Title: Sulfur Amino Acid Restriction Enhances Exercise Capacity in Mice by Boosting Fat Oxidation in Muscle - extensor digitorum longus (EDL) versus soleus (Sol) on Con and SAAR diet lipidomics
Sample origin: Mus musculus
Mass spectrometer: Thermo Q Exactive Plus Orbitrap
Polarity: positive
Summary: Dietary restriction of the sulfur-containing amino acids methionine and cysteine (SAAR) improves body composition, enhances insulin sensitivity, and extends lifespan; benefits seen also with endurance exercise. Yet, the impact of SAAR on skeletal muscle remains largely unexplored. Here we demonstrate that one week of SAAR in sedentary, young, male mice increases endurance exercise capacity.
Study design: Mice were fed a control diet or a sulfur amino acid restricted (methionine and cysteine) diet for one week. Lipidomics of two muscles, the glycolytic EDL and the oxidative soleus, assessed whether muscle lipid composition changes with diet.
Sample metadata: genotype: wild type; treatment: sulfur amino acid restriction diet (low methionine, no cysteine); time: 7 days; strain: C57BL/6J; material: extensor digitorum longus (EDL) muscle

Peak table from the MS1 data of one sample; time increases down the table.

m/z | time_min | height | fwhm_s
367.173 | 6.12 | 1.2e5 | 27
753.351 | 6.12 | 1.1e5 | 15
641.348 | 6.12 | 1.1e5 | 16
730.422 | 6.12 | 1.0e5 | 18
642.370 | 6.12 | 9.2e4 | 24
700.411 | 6.12 | 6.9e4 | 16
480.244 | 6.12 | 6.7e4 | 36
630.333 | 6.12 | 5.8e4 | 17
599.347 | 6.12 | 3.9e4 | 12
716.407 | 6.12 | 3.4e4 | 21
748.396 | 6.14 | 3.2e5 | 15
679.315 | 6.14 | 3.1e5 | 16
628.354 | 6.14 | 2.9e5 | 16
315.159 | 6.14 | 2.7e5 | 10
406.243 | 6.14 | 2.2e5 | 15
462.306 | 6.14 | 2.2e5 | 61
474.306 | 6.14 | 2.0e5 | 107
756.438 | 6.14 | 1.2e5 | 18
522.292 | 6.14 | 1.2e5 | 50
670.401 | 6.14 | 1.0e5 | 19
556.297 | 6.14 | 9.7e4 | 16
702.391 | 6.14 | 8.5e4 | 16
621.252 | 6.14 | 5.6e4 | 10
578.419 | 6.14 | 5.0e4 | 13
569.906 | 6.14 | 4.9e4 | 47
471.221 | 6.14 | 4.2e4 | 33
542.332 | 6.14 | 3.5e4 | 15
337.163 | 6.14 | 3.4e4 | 32
567.312 | 6.17 | 2.9e5 | 19
536.343 | 6.17 | 1.5e5 | 36
822.433 | 6.17 | 1.4e5 | 13
482.260 | 6.17 | 1.3e5 | 21
552.338 | 6.17 | 1.0e5 | 45
383.167 | 6.17 | 8.2e4 | 13
445.299 | 6.17 | 6.9e4 | 39
896.469 | 6.17 | 4.3e4 | 6
684.417 | 6.17 | 3.6e4 | 19
596.364 | 6.19 | 3.2e5 | 21
568.333 | 6.19 | 1.6e5 | 27
523.331 | 6.19 | 1.5e5 | 21
610.380 | 6.19 | 9.7e4 | 31
578.318 | 6.19 | 5.5e4 | 62
564.338 | 6.22 | 1.7e5 | 57
598.344 | 6.22 | 1.5e5 | 24
400.306 | 6.22 | 8.5e4 | 96
504.281 | 6.22 | 5.8e4 | 75
564.302 | 6.22 | 5.6e4 | 57
728.407 | 6.22 | 5.0e4 | 22
588.338 | 6.22 | 4.2e4 | 28
590.287 | 6.22 | 4.0e4 | 10
327.217 | 6.22 | 3.8e4 | 33
444.296 | 6.24 | 3.0e5 | 39
390.248 | 6.24 | 2.9e5 | 27
506.333 | 6.24 | 1.9e5 | 71
408.223 | 6.24 | 1.5e5 | 22
436.233 | 6.24 | 1.5e5 | 28
547.215 | 6.24 | 8.2e4 | 18
654.370 | 6.24 | 8.2e4 | 42
573.289 | 6.24 | 5.5e4 | 62
475.310 | 6.24 | 5.4e4 | 66
556.406 | 6.24 | 5.2e4 | 28
549.347 | 6.24 | 4.9e4 | 48
600.432 | 6.24 | 4.7e4 | 22
480.317 | 6.24 | 3.9e4 | 30
376.269 | 6.24 | 3.6e4 | 50
432.296 | 6.27 | 3.1e5 | 42
640.391 | 6.27 | 1.7e5 | 33
478.301 | 6.27 | 1.2e5 | 89
566.281 | 6.27 | 1.1e5 | 27
732.401 | 6.27 | 1.0e5 | 19
636.360 | 6.27 | 6.3e4 | 69
607.440 | 6.27 | 6.0e4 | 16
778.459 | 6.27 | 5.8e4 | 78
321.167 | 6.27 | 5.2e4 | 13
341.232 | 6.27 | 4.7e4 | 10
452.285 | 6.27 | 4.2e4 | 41
420.223 | 6.27 | 3.9e4 | 13
331.190 | 6.29 | 2.0e5 | 10
658.365 | 6.29 | 1.2e5 | 38
602.354 | 6.29 | 1.1e5 | 39
622.344 | 6.29 | 8.0e4 | 76
734.432 | 6.29 | 8.0e4 | 75
737.357 | 6.29 | 6.0e4 | 16
311.269 | 6.29 | 5.8e4 | 36
806.438 | 6.29 | 5.0e4 | 12
684.380 | 6.29 | 4.2e4 | 19
439.231 | 6.29 | 3.4e4 | 39
493.276 | 6.32 | 3.5e5 | 21
490.301 | 6.32 | 2.1e5 | 66
524.307 | 6.32 | 1.9e5 | 25
424.306 | 6.32 | 1.9e5 | 18
666.406 | 6.32 | 1.7e5 | 33
589.284 | 6.32 | 1.5e5 | 45
646.380 | 6.32 | 1.2e5 | 54
612.359 | 6.32 | 1.1e5 | 33
316.248 | 6.32 | 1.1e5 | 9
663.320 | 6.32 | 1.1e5 | 24
396.274 | 6.32 | 8.0e4 | 22
740.443 | 6.32 | 7.8e4 | 51
563.414 | 6.32 | 7.1e4 | 21
